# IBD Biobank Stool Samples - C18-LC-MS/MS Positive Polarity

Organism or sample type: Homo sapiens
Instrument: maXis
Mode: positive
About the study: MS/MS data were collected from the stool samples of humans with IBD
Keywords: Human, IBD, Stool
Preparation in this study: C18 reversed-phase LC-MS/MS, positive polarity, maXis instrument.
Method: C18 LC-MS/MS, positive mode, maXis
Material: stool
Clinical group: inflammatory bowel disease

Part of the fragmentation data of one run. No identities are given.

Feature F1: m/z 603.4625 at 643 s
```text
339.220 (1.00)
321.208 (0.20)
327.225 (0.18)
600.506 (0.15)
340.229 (0.14)
403.885 (0.12)
260.121 (0.11)
266.115 (0.11)
493.402 (0.11)
107.085 (0.11)
226.093 (0.11)
216.145 (0.11)
357.232 (0.11)
162.902 (0.10)
193.064 (0.10)
601.403 (0.10)
125.059 (0.10)
242.203 (0.10)
331.935 (0.10)
358.243 (0.10)
186.001 (0.10)
209.111 (0.10)
362.236 (0.10)
189.165 (0.10)
226.034 (0.10)
322.214 (0.09)
543.064 (0.09)
137.136 (0.09)
```

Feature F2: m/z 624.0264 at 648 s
```text
622.023 (1.00)
539.999 (0.12)
477.983 (0.07)
558.010 (0.05)
```

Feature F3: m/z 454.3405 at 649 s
```text
454.341 (1.00)
172.050 (0.35)
229.062 (0.16)
141.958 (0.16)
301.134 (0.16)
95.088 (0.15)
203.974 (0.15)
417.208 (0.15)
201.159 (0.15)
143.003 (0.14)
393.286 (0.14)
413.269 (0.14)
159.122 (0.13)
187.110 (0.13)
244.078 (0.13)
406.282 (0.13)
172.130 (0.13)
406.222 (0.13)
339.217 (0.12)
414.262 (0.12)
269.110 (0.11)
305.289 (0.11)
330.195 (0.11)
329.141 (0.11)
168.039 (0.10)
213.090 (0.10)
216.946 (0.10)
223.177 (0.10)
```

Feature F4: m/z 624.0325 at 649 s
```text
622.029 (1.00)
540.005 (0.11)
477.988 (0.06)
558.015 (0.05)
```

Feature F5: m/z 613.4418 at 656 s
```text
613.441 (1.00)
573.413 (0.33)
611.431 (0.19)
109.097 (0.16)
164.101 (0.13)
610.847 (0.13)
241.132 (0.12)
327.239 (0.12)
611.570 (0.12)
573.333 (0.11)
102.069 (0.11)
315.227 (0.11)
465.246 (0.11)
278.782 (0.10)
336.197 (0.10)
353.276 (0.10)
111.067 (0.10)
356.079 (0.10)
582.350 (0.10)
225.049 (0.10)
336.233 (0.10)
179.102 (0.10)
312.772 (0.10)
399.237 (0.10)
232.966 (0.10)
145.088 (0.09)
321.231 (0.09)
257.222 (0.09)
```

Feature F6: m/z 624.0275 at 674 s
```text
622.024 (1.00)
540.001 (0.13)
477.985 (0.06)
393.966 (0.05)
558.012 (0.04)
```

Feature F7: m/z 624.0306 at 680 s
```text
622.029 (1.00)
540.006 (0.12)
477.989 (0.05)
558.015 (0.04)
```

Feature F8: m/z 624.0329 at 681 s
```text
622.029 (1.00)
540.005 (0.15)
477.988 (0.06)
558.015 (0.04)
```

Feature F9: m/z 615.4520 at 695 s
```text
329.240 (1.00)
615.454 (0.32)
330.243 (0.24)
337.234 (0.07)
613.435 (0.06)
335.219 (0.04)
```

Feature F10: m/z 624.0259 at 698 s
```text
622.024 (1.00)
540.000 (0.11)
477.984 (0.04)
```

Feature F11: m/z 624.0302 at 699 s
```text
622.027 (1.00)
540.003 (0.11)
477.986 (0.05)
558.014 (0.04)
```

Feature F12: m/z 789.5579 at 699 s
```text
789.558 (1.00)
184.071 (0.16)
397.276 (0.07)
415.271 (0.06)
177.106 (0.05)
164.101 (0.04)
787.598 (0.04)
133.088 (0.04)
233.162 (0.04)
398.271 (0.04)
775.353 (0.04)
186.133 (0.03)
487.265 (0.03)
208.136 (0.03)
416.283 (0.03)
165.116 (0.03)
137.133 (0.03)
205.156 (0.03)
447.337 (0.03)
227.173 (0.03)
185.076 (0.03)
274.150 (0.03)
321.247 (0.03)
389.191 (0.03)
786.599 (0.03)
263.232 (0.03)
363.164 (0.03)
746.219 (0.03)
```

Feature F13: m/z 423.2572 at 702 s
```text
189.006 (1.00)
170.997 (0.81)
158.997 (0.75)
173.013 (0.69)
174.995 (0.59)
359.216 (0.57)
185.013 (0.45)
187.029 (0.41)
167.039 (0.38)
184.988 (0.35)
199.028 (0.34)
187.010 (0.33)
156.984 (0.31)
342.203 (0.30)
181.051 (0.30)
177.010 (0.29)
199.003 (0.29)
341.204 (0.29)
176.988 (0.28)
131.004 (0.25)
361.201 (0.24)
157.017 (0.23)
195.070 (0.22)
183.050 (0.22)
98.963 (0.21)
145.017 (0.21)
98.978 (0.21)
169.052 (0.20)
```

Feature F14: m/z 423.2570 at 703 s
```text
170.996 (1.00)
189.008 (0.91)
173.012 (0.87)
158.998 (0.71)
199.005 (0.62)
174.993 (0.58)
341.199 (0.52)
181.054 (0.52)
359.211 (0.42)
184.991 (0.41)
176.988 (0.39)
185.011 (0.36)
167.038 (0.32)
195.073 (0.29)
169.052 (0.29)
160.990 (0.27)
199.027 (0.27)
177.006 (0.26)
131.002 (0.25)
215.038 (0.24)
132.997 (0.23)
186.987 (0.23)
229.075 (0.22)
172.991 (0.22)
227.066 (0.22)
140.003 (0.21)
141.023 (0.21)
155.040 (0.21)
```

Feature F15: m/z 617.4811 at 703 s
```text
617.482 (1.00)
615.465 (0.98)
540.013 (0.96)
330.250 (0.83)
329.247 (0.76)
477.994 (0.40)
476.002 (0.31)
331.960 (0.27)
558.022 (0.26)
455.993 (0.22)
393.979 (0.20)
415.979 (0.20)
337.241 (0.20)
289.947 (0.18)
413.983 (0.14)
371.980 (0.14)
351.966 (0.13)
339.259 (0.11)
597.574 (0.11)
331.249 (0.10)
540.080 (0.10)
353.962 (0.10)
411.984 (0.10)
290.934 (0.09)
291.944 (0.09)
352.034 (0.09)
248.919 (0.09)
267.942 (0.09)
```

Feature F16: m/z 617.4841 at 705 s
```text
617.485 (1.00)
540.013 (0.76)
330.252 (0.59)
615.467 (0.50)
329.248 (0.39)
477.997 (0.29)
558.026 (0.27)
393.975 (0.26)
337.239 (0.24)
415.977 (0.16)
456.000 (0.16)
329.966 (0.14)
475.999 (0.13)
413.986 (0.12)
269.942 (0.12)
339.252 (0.12)
457.990 (0.11)
290.932 (0.11)
125.993 (0.11)
352.952 (0.11)
351.968 (0.10)
333.950 (0.10)
338.239 (0.10)
394.017 (0.09)
541.011 (0.09)
248.922 (0.08)
340.253 (0.08)
182.978 (0.08)
```

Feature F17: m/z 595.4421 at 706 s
```text
595.443 (1.00)
316.200 (0.47)
131.092 (0.27)
345.290 (0.21)
557.463 (0.21)
579.561 (0.21)
247.137 (0.19)
593.422 (0.17)
117.066 (0.17)
265.145 (0.17)
317.213 (0.17)
179.185 (0.16)
133.104 (0.15)
475.465 (0.15)
99.062 (0.14)
149.129 (0.14)
357.220 (0.14)
427.366 (0.14)
135.116 (0.14)
225.011 (0.13)
300.212 (0.13)
101.051 (0.13)
163.113 (0.13)
206.127 (0.13)
127.099 (0.13)
314.302 (0.13)
187.154 (0.13)
277.123 (0.13)
```

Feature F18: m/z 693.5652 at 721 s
```text
552.543 (1.00)
553.548 (0.52)
355.270 (0.20)
264.852 (0.15)
164.921 (0.15)
554.548 (0.12)
327.314 (0.12)
303.743 (0.09)
355.325 (0.09)
256.265 (0.09)
384.201 (0.09)
157.115 (0.09)
162.905 (0.09)
550.536 (0.09)
553.622 (0.09)
326.310 (0.08)
230.163 (0.08)
676.504 (0.08)
534.524 (0.08)
632.902 (0.08)
142.945 (0.08)
345.244 (0.08)
361.134 (0.08)
235.047 (0.08)
337.111 (0.08)
481.719 (0.08)
491.061 (0.08)
233.981 (0.07)
```

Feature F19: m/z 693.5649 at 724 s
```text
552.543 (1.00)
553.547 (0.40)
691.502 (0.30)
554.551 (0.25)
532.541 (0.24)
142.937 (0.21)
534.529 (0.17)
535.518 (0.17)
326.315 (0.16)
171.104 (0.16)
391.325 (0.15)
356.067 (0.15)
161.137 (0.15)
266.287 (0.14)
280.266 (0.14)
367.298 (0.14)
109.098 (0.14)
345.317 (0.13)
360.325 (0.13)
550.609 (0.13)
300.895 (0.13)
362.215 (0.13)
262.253 (0.13)
327.315 (0.13)
225.118 (0.13)
433.296 (0.13)
496.472 (0.13)
635.440 (0.12)
```

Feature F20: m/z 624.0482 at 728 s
```text
622.044 (1.00)
540.018 (0.14)
478.001 (0.07)
558.030 (0.05)
```

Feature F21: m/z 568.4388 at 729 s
```text
145.104 (1.00)
164.924 (0.85)
209.137 (0.83)
183.120 (0.81)
143.087 (0.72)
199.157 (0.67)
157.105 (0.65)
221.136 (0.58)
171.119 (0.56)
223.150 (0.56)
109.104 (0.52)
119.087 (0.51)
173.137 (0.51)
197.136 (0.50)
121.104 (0.48)
476.377 (0.48)
144.095 (0.46)
159.120 (0.45)
175.152 (0.45)
211.154 (0.44)
131.088 (0.43)
568.432 (0.42)
133.105 (0.41)
198.139 (0.41)
263.183 (0.41)
323.243 (0.40)
201.170 (0.40)
181.103 (0.39)
```

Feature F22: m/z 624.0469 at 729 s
```text
622.043 (1.00)
540.016 (0.11)
477.999 (0.06)
```

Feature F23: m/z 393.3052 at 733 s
```text
149.027 (1.00)
150.030 (0.19)
393.309 (0.11)
121.031 (0.09)
126.981 (0.05)
167.035 (0.05)
184.988 (0.05)
379.274 (0.04)
217.101 (0.04)
313.173 (0.04)
391.307 (0.04)
146.922 (0.04)
```

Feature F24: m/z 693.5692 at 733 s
```text
552.545 (1.00)
553.550 (0.47)
326.313 (0.19)
554.551 (0.12)
413.270 (0.12)
327.317 (0.11)
264.853 (0.09)
534.533 (0.09)
142.943 (0.09)
301.143 (0.09)
414.280 (0.07)
552.273 (0.07)
308.300 (0.06)
691.497 (0.06)
424.886 (0.06)
327.241 (0.06)
303.194 (0.06)
117.097 (0.05)
300.304 (0.05)
495.553 (0.05)
648.401 (0.05)
162.914 (0.05)
210.131 (0.05)
489.382 (0.05)
429.385 (0.05)
282.282 (0.05)
284.302 (0.05)
421.329 (0.05)
```

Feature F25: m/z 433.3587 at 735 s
```text
191.103 (1.00)
151.074 (0.74)
431.170 (0.57)
205.121 (0.42)
295.300 (0.30)
192.107 (0.29)
431.389 (0.19)
149.021 (0.18)
189.088 (0.17)
152.078 (0.16)
165.089 (0.15)
189.127 (0.14)
121.029 (0.14)
132.159 (0.14)
109.110 (0.13)
179.113 (0.13)
173.095 (0.13)
151.143 (0.12)
182.994 (0.12)
164.080 (0.12)
177.987 (0.12)
153.073 (0.11)
136.085 (0.11)
123.115 (0.11)
177.115 (0.11)
164.099 (0.11)
368.198 (0.11)
156.955 (0.11)
```

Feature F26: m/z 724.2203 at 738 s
```text
683.196 (1.00)
685.193 (0.50)
684.202 (0.35)
686.197 (0.24)
667.161 (0.10)
413.245 (0.08)
101.066 (0.08)
669.160 (0.08)
549.192 (0.06)
321.221 (0.06)
683.297 (0.06)
334.040 (0.05)
479.008 (0.05)
627.140 (0.05)
102.070 (0.05)
415.084 (0.05)
419.191 (0.05)
508.242 (0.05)
511.159 (0.05)
356.069 (0.05)
342.267 (0.05)
456.401 (0.05)
499.600 (0.05)
551.952 (0.05)
563.806 (0.05)
473.155 (0.05)
643.261 (0.05)
231.116 (0.04)
```

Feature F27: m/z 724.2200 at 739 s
```text
683.196 (1.00)
685.199 (0.52)
684.197 (0.41)
686.200 (0.20)
232.123 (0.10)
721.459 (0.10)
164.912 (0.09)
393.297 (0.09)
273.237 (0.07)
355.154 (0.07)
336.112 (0.07)
668.169 (0.07)
142.955 (0.07)
177.093 (0.07)
252.237 (0.07)
709.371 (0.07)
509.155 (0.07)
313.178 (0.07)
416.087 (0.06)
149.135 (0.06)
193.038 (0.06)
266.095 (0.06)
284.804 (0.06)
438.757 (0.06)
669.424 (0.06)
101.063 (0.06)
337.171 (0.06)
142.927 (0.06)
```

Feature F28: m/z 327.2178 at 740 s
```text
327.217 (1.00)
263.883 (0.17)
325.201 (0.17)
215.192 (0.15)
215.880 (0.15)
282.265 (0.14)
158.838 (0.14)
303.273 (0.13)
251.179 (0.13)
167.086 (0.12)
131.001 (0.12)
166.150 (0.12)
213.126 (0.11)
109.101 (0.11)
201.012 (0.11)
204.882 (0.11)
298.014 (0.11)
285.295 (0.11)
202.853 (0.10)
154.951 (0.10)
325.118 (0.10)
156.975 (0.10)
163.143 (0.10)
175.144 (0.10)
184.877 (0.10)
229.000 (0.10)
230.878 (0.10)
167.133 (0.10)
```

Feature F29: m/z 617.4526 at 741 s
```text
539.987 (1.00)
617.453 (1.00)
477.970 (0.80)
339.235 (0.64)
509.164 (0.51)
475.979 (0.46)
557.990 (0.46)
615.456 (0.39)
223.040 (0.33)
453.097 (0.33)
271.190 (0.31)
177.050 (0.31)
215.135 (0.28)
351.948 (0.27)
565.226 (0.25)
455.967 (0.24)
245.939 (0.23)
413.961 (0.23)
291.925 (0.23)
395.958 (0.23)
558.099 (0.22)
329.946 (0.21)
331.942 (0.20)
159.071 (0.20)
185.947 (0.20)
279.102 (0.20)
393.971 (0.19)
227.967 (0.18)
```

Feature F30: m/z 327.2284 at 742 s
```text
327.229 (1.00)
325.222 (0.24)
238.880 (0.20)
149.133 (0.17)
261.897 (0.16)
174.157 (0.16)
103.069 (0.14)
109.105 (0.14)
142.070 (0.14)
284.295 (0.14)
243.888 (0.13)
244.886 (0.13)
116.106 (0.13)
235.898 (0.12)
124.087 (0.12)
181.159 (0.12)
229.164 (0.12)
191.116 (0.12)
209.016 (0.12)
121.059 (0.11)
285.278 (0.11)
257.244 (0.11)
187.874 (0.11)
228.894 (0.11)
139.986 (0.11)
151.145 (0.10)
134.081 (0.10)
167.142 (0.10)
```

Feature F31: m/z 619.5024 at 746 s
```text
540.017 (1.00)
558.027 (0.39)
478.000 (0.31)
476.003 (0.30)
393.979 (0.23)
455.999 (0.19)
415.981 (0.18)
331.961 (0.13)
413.986 (0.10)
373.972 (0.09)
290.934 (0.08)
541.019 (0.08)
289.948 (0.07)
619.500 (0.07)
353.964 (0.07)
125.994 (0.07)
457.994 (0.06)
351.969 (0.06)
269.942 (0.05)
352.950 (0.05)
395.972 (0.05)
292.933 (0.05)
371.976 (0.05)
333.958 (0.05)
520.010 (0.05)
311.959 (0.05)
329.963 (0.04)
247.937 (0.04)
```

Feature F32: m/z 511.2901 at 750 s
```text
142.940 (1.00)
147.121 (0.19)
160.953 (0.14)
184.892 (0.14)
148.014 (0.14)
195.080 (0.13)
204.117 (0.13)
508.575 (0.13)
119.087 (0.12)
508.344 (0.12)
511.283 (0.12)
144.939 (0.12)
364.788 (0.12)
400.174 (0.11)
122.982 (0.11)
199.992 (0.11)
293.214 (0.11)
161.136 (0.11)
306.242 (0.10)
146.896 (0.10)
285.824 (0.10)
92.994 (0.10)
426.786 (0.10)
299.224 (0.10)
343.229 (0.10)
182.999 (0.09)
208.893 (0.09)
284.823 (0.09)
```

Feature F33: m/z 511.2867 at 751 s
```text
142.940 (1.00)
369.353 (0.11)
453.877 (0.10)
318.856 (0.09)
408.795 (0.09)
173.138 (0.09)
219.174 (0.09)
415.308 (0.09)
144.946 (0.09)
154.084 (0.09)
367.117 (0.09)
444.839 (0.09)
374.247 (0.08)
149.131 (0.08)
346.062 (0.08)
333.818 (0.08)
363.794 (0.08)
175.147 (0.08)
185.013 (0.08)
189.003 (0.08)
229.029 (0.08)
203.064 (0.08)
159.965 (0.07)
184.888 (0.07)
165.165 (0.07)
181.086 (0.07)
307.812 (0.07)
370.366 (0.07)
```

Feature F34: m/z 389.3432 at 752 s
```text
149.024 (1.00)
243.926 (0.16)
387.199 (0.14)
97.119 (0.13)
191.182 (0.13)
389.343 (0.13)
130.984 (0.13)
186.897 (0.12)
96.051 (0.11)
331.954 (0.11)
147.115 (0.11)
134.105 (0.10)
342.201 (0.10)
296.171 (0.10)
179.086 (0.10)
212.082 (0.10)
267.021 (0.10)
167.146 (0.10)
177.984 (0.10)
66.075 (0.10)
229.083 (0.09)
253.161 (0.09)
202.161 (0.09)
234.199 (0.09)
279.221 (0.09)
274.162 (0.09)
168.003 (0.09)
345.179 (0.09)
```

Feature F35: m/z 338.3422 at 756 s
```text
338.342 (1.00)
284.240 (0.08)
153.134 (0.08)
113.081 (0.07)
107.088 (0.07)
157.015 (0.07)
84.039 (0.06)
144.061 (0.06)
247.116 (0.06)
142.122 (0.06)
100.076 (0.06)
217.170 (0.06)
255.120 (0.06)
254.255 (0.06)
296.141 (0.06)
81.887 (0.05)
119.912 (0.05)
192.146 (0.05)
284.295 (0.05)
202.010 (0.05)
318.275 (0.05)
223.014 (0.05)
134.044 (0.05)
203.141 (0.05)
172.081 (0.05)
291.195 (0.05)
100.115 (0.05)
132.043 (0.05)
```

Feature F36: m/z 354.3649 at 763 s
```text
354.367 (1.00)
284.288 (0.43)
285.290 (0.16)
302.306 (0.07)
309.220 (0.07)
307.152 (0.07)
111.073 (0.07)
158.152 (0.07)
270.809 (0.07)
325.245 (0.07)
319.282 (0.06)
335.139 (0.06)
114.093 (0.06)
229.136 (0.06)
299.210 (0.06)
241.051 (0.06)
185.085 (0.06)
269.180 (0.06)
236.035 (0.06)
352.334 (0.06)
190.163 (0.05)
155.080 (0.05)
352.078 (0.05)
130.119 (0.05)
148.089 (0.05)
189.128 (0.05)
154.126 (0.05)
217.188 (0.05)
```

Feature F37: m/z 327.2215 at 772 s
```text
327.220 (1.00)
220.869 (0.15)
325.209 (0.13)
325.246 (0.12)
243.876 (0.12)
233.890 (0.10)
285.290 (0.09)
124.085 (0.09)
235.890 (0.09)
210.881 (0.08)
129.069 (0.08)
256.261 (0.07)
213.876 (0.07)
165.112 (0.07)
171.110 (0.06)
202.862 (0.06)
126.060 (0.06)
239.155 (0.06)
135.115 (0.06)
261.890 (0.06)
232.851 (0.06)
244.977 (0.06)
244.246 (0.06)
232.888 (0.06)
241.863 (0.06)
106.057 (0.06)
115.960 (0.06)
135.962 (0.06)
```

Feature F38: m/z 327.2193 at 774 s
```text
327.219 (1.00)
325.210 (0.19)
186.214 (0.12)
256.259 (0.11)
215.888 (0.09)
243.871 (0.09)
217.876 (0.08)
220.859 (0.08)
235.914 (0.08)
200.996 (0.07)
230.885 (0.07)
115.962 (0.07)
124.086 (0.07)
239.226 (0.06)
282.196 (0.06)
283.202 (0.06)
285.173 (0.06)
165.112 (0.06)
132.004 (0.06)
184.978 (0.06)
212.866 (0.06)
257.253 (0.06)
275.060 (0.06)
199.112 (0.06)
235.886 (0.06)
210.867 (0.06)
249.021 (0.06)
97.064 (0.06)
```

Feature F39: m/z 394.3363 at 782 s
```text
394.336 (1.00)
134.092 (0.16)
323.251 (0.05)
322.244 (0.05)
135.097 (0.05)
281.158 (0.02)
324.258 (0.02)
189.004 (0.02)
331.168 (0.02)
287.245 (0.01)
128.012 (0.01)
201.016 (0.01)
128.072 (0.01)
170.993 (0.01)
252.162 (0.01)
115.965 (0.01)
111.975 (0.01)
196.059 (0.01)
211.102 (0.01)
225.118 (0.01)
227.138 (0.01)
386.401 (0.01)
178.090 (0.01)
187.064 (0.01)
285.194 (0.01)
128.985 (0.01)
313.161 (0.01)
172.992 (0.01)
```

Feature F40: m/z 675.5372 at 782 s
```text
357.269 (1.00)
358.270 (0.26)
215.173 (0.15)
339.258 (0.15)
283.257 (0.11)
247.233 (0.11)
195.130 (0.09)
311.265 (0.09)
203.178 (0.08)
229.186 (0.08)
193.115 (0.07)
161.129 (0.07)
321.251 (0.06)
312.271 (0.06)
153.124 (0.06)
247.164 (0.06)
675.541 (0.05)
121.097 (0.05)
216.181 (0.05)
284.260 (0.05)
175.147 (0.05)
201.162 (0.05)
181.152 (0.05)
95.082 (0.05)
223.165 (0.05)
257.219 (0.04)
135.117 (0.04)
359.280 (0.04)
```

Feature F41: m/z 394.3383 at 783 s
```text
394.338 (1.00)
134.094 (0.20)
323.252 (0.04)
322.245 (0.03)
135.097 (0.02)
324.255 (0.01)
```

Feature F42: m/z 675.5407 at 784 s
```text
357.271 (1.00)
358.275 (0.41)
675.531 (0.26)
339.257 (0.22)
163.142 (0.16)
215.172 (0.15)
265.247 (0.15)
322.253 (0.12)
283.255 (0.11)
247.163 (0.11)
247.234 (0.10)
263.192 (0.10)
311.263 (0.10)
207.130 (0.10)
301.208 (0.09)
149.130 (0.09)
201.162 (0.08)
135.116 (0.07)
195.134 (0.07)
340.272 (0.07)
257.181 (0.07)
193.120 (0.07)
284.249 (0.07)
321.249 (0.06)
147.111 (0.06)
217.186 (0.06)
159.113 (0.06)
203.178 (0.06)
```

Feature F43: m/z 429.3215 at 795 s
```text
429.321 (1.00)
165.087 (0.18)
427.329 (0.07)
151.076 (0.06)
427.291 (0.05)
136.086 (0.04)
186.988 (0.04)
289.116 (0.04)
141.084 (0.04)
232.179 (0.04)
427.243 (0.04)
167.145 (0.04)
204.109 (0.04)
199.142 (0.03)
107.063 (0.03)
148.125 (0.03)
165.051 (0.03)
276.217 (0.03)
383.170 (0.03)
195.173 (0.03)
137.094 (0.03)
147.881 (0.03)
386.344 (0.03)
103.057 (0.03)
166.087 (0.03)
205.122 (0.03)
159.106 (0.03)
177.082 (0.03)
```

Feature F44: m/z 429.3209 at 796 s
```text
429.323 (1.00)
165.088 (0.21)
163.108 (0.16)
427.287 (0.08)
151.074 (0.08)
111.119 (0.06)
95.085 (0.06)
163.073 (0.05)
393.302 (0.05)
324.320 (0.05)
343.121 (0.05)
162.134 (0.05)
193.085 (0.05)
262.188 (0.05)
295.194 (0.05)
151.103 (0.05)
162.066 (0.05)
383.801 (0.05)
190.094 (0.05)
198.016 (0.05)
124.983 (0.05)
175.110 (0.05)
327.205 (0.05)
422.131 (0.05)
135.076 (0.05)
191.098 (0.04)
149.090 (0.04)
204.135 (0.04)
```

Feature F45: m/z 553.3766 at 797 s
```text
313.173 (1.00)
553.377 (0.23)
314.178 (0.18)
315.178 (0.13)
142.936 (0.08)
263.190 (0.07)
172.111 (0.06)
551.333 (0.06)
271.254 (0.05)
511.247 (0.05)
219.058 (0.05)
473.962 (0.04)
333.861 (0.04)
429.322 (0.04)
175.007 (0.04)
256.061 (0.04)
280.345 (0.04)
226.963 (0.04)
```

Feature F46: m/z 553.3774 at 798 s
```text
313.174 (1.00)
553.377 (0.55)
312.170 (0.15)
314.177 (0.10)
142.933 (0.10)
551.338 (0.08)
315.225 (0.07)
263.193 (0.07)
49.967 (0.06)
220.142 (0.06)
185.042 (0.06)
548.961 (0.06)
227.181 (0.06)
118.964 (0.06)
313.129 (0.06)
318.299 (0.06)
511.270 (0.06)
315.038 (0.06)
354.196 (0.05)
270.198 (0.05)
277.206 (0.05)
507.233 (0.05)
101.991 (0.05)
271.216 (0.05)
130.939 (0.05)
133.092 (0.05)
316.171 (0.05)
551.631 (0.05)
```

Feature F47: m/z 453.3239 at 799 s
```text
187.032 (1.00)
453.326 (0.19)
188.035 (0.13)
199.005 (0.08)
148.086 (0.07)
156.979 (0.06)
202.975 (0.06)
292.176 (0.06)
112.937 (0.05)
325.202 (0.05)
394.209 (0.05)
175.023 (0.05)
189.034 (0.05)
410.250 (0.05)
341.216 (0.05)
411.370 (0.05)
317.162 (0.05)
138.134 (0.05)
205.033 (0.04)
367.162 (0.04)
249.051 (0.04)
414.270 (0.04)
121.063 (0.04)
239.206 (0.04)
409.232 (0.04)
201.155 (0.04)
211.198 (0.04)
358.206 (0.04)
```

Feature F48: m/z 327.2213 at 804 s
```text
327.222 (1.00)
325.202 (0.18)
192.870 (0.18)
228.887 (0.16)
233.894 (0.14)
215.884 (0.13)
234.897 (0.13)
256.261 (0.12)
220.862 (0.11)
184.201 (0.11)
235.892 (0.10)
231.881 (0.10)
222.857 (0.09)
194.868 (0.09)
205.050 (0.09)
116.982 (0.08)
281.182 (0.08)
305.031 (0.08)
153.936 (0.08)
189.111 (0.08)
217.906 (0.08)
233.865 (0.08)
99.967 (0.08)
187.181 (0.08)
223.873 (0.08)
285.204 (0.08)
185.020 (0.07)
212.877 (0.07)
```

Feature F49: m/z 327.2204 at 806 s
```text
327.220 (1.00)
215.882 (0.13)
192.870 (0.12)
325.200 (0.10)
261.888 (0.10)
230.867 (0.09)
202.855 (0.08)
256.887 (0.08)
222.887 (0.07)
115.958 (0.07)
116.968 (0.07)
175.156 (0.07)
210.879 (0.07)
232.860 (0.07)
241.881 (0.06)
235.888 (0.06)
228.891 (0.06)
153.160 (0.06)
243.877 (0.05)
187.223 (0.05)
144.076 (0.05)
245.873 (0.05)
255.901 (0.05)
261.930 (0.05)
167.037 (0.05)
228.867 (0.05)
233.892 (0.05)
247.879 (0.05)
```

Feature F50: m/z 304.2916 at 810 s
```text
304.291 (1.00)
177.084 (0.19)
100.957 (0.16)
121.062 (0.15)
191.139 (0.15)
222.077 (0.14)
259.183 (0.14)
173.128 (0.14)
159.115 (0.14)
115.965 (0.14)
184.884 (0.13)
172.105 (0.13)
134.965 (0.13)
95.085 (0.13)
131.081 (0.13)
235.940 (0.13)
121.096 (0.12)
235.910 (0.12)
300.169 (0.12)
259.081 (0.12)
221.861 (0.12)
252.904 (0.12)
149.102 (0.12)
228.888 (0.11)
287.222 (0.11)
116.876 (0.11)
187.103 (0.11)
270.213 (0.11)
```

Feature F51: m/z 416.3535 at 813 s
```text
151.071 (1.00)
416.350 (0.29)
150.063 (0.24)
191.103 (0.15)
205.116 (0.13)
414.369 (0.13)
192.109 (0.11)
137.056 (0.11)
152.077 (0.10)
138.091 (0.09)
283.111 (0.07)
163.066 (0.07)
360.295 (0.07)
152.965 (0.06)
147.111 (0.06)
373.191 (0.06)
373.230 (0.06)
63.928 (0.06)
109.062 (0.06)
136.085 (0.06)
159.075 (0.06)
259.163 (0.06)
275.166 (0.06)
142.067 (0.06)
217.893 (0.06)
324.290 (0.06)
369.346 (0.06)
285.116 (0.06)
```
